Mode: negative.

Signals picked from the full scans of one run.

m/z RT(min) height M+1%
162.989 8.74 1.8e1 -
206.976 8.75 3.4e1 -
178.985 8.75 1.4e1 -
127.939 8.75 1.1e1 -
112.989 8.75 8.1e0 -
190.933 8.78 1.1e1 -
146.942 8.79 2.3e1 -
171.885 8.80 5.5e0 -
101.933 8.82 1.7e1 -
187.846 8.84 8.1e0 -
114.934 8.85 1.2e1 -
101.938 8.86 1.3e1 -
172.867 8.86 1.1e1 -
125.875 8.86 8.1e0 -
146.940 8.87 2.2e1 -
378.774 8.87 7.1e0 -
174.877 8.88 1.7e1 -
145.932 8.89 2.2e1 -
134.898 8.90 1.7e1 -
217.868 8.93 1.2e1 -
118.937 8.93 8.8e0 -
183.022 8.94 1.4e1 -
134.993 8.95 1.3e1 -
151.924 8.95 6.1e0 -
630.020 8.96 1.4e1 -
136.893 8.96 7.3e0 -
647.017 8.96 3.6e1 -
532.088 8.96 2.2e1 -
501.123 8.96 1.4e1 -
511.098 8.97 2.8e1 -
529.111 8.97 1.2e1 -
162.992 8.97 1.1e1 -
118.995 8.98 1.1e1 -
378.785 8.98 7.1e0 -
580.097 8.99 1.1e1 -
501.141 9.01 1.6e1 -
352.855 9.01 7.1e0 -
127.880 9.01 6.1e0 -
135.908 9.01 8.1e0 -
510.029 9.02 7.1e0 -
676.022 9.03 1.7e1 -
162.981 9.03 1.7e1 -
647.328 9.03 1.7e1 -
114.941 9.03 1.2e1 -
187.858 9.03 1.2e1 -
134.990 9.04 1.2e1 -
174.878 9.05 1.7e1 -
104.932 9.05 9.1e0 -
165.908 9.05 6.1e0 -
144.927 9.06 3.8e1 -
112.990 9.06 1.1e1 -
218.872 9.07 1.3e1 -
125.877 9.07 8.5e0 -
171.935 9.07 8.1e0 -
127.874 9.07 7.1e0 -
190.933 9.07 6.1e0 -
145.934 9.08 2.6e1 -
558.027 9.08 6.1e0 -
438.109 9.09 1.2e1 -
221.157 9.10 3.3e1 -
154.940 9.11 9.2e0 -
162.989 9.12 1.2e1 -
118.994 9.12 9.5e0 -
206.979 9.13 2.8e1 -
528.098 9.13 1.7e1 -
556.007 9.13 1.6e1 57
199.850 9.13 8.5e0 -
556.016 9.14 1.6e1 57
118.930 9.15 1.3e1 -
262.853 9.15 9.1e0 -
128.934 9.15 7.6e0 -
159.904 9.15 6.1e0 -
102.951 9.16 3.6e1 -
146.938 9.16 2.2e1 -
229.018 9.16 1.0e1 -
183.015 9.17 2.0e1 -
520.071 9.17 8.4e0 -
368.977 9.18 2.0e1 -
618.063 9.18 9.1e0 -
236.110 9.18 3.9e1 -
438.118 9.18 1.2e1 -
176.864 9.18 5.2e0 -
647.325 9.19 1.7e1 -
200.859 9.19 1.0e1 -
118.991 9.19 8.1e0 -
142.947 9.19 7.1e0 -
102.948 9.20 3.0e1 -
118.928 9.21 1.3e1 -
613.325 9.22 1.1e1 -
531.092 9.23 6.7e1 -
114.939 9.23 1.5e1 -
103.922 9.23 2.1e1 -
447.132 9.23 1.3e1 -
217.861 9.23 1.1e1 -
502.110 9.23 1.1e1 -
174.882 9.24 1.9e1 -
134.988 9.25 1.1e1 -
112.986 9.26 1.1e1 -
262.864 9.27 1.6e1 -
101.941 9.27 1.3e1 -
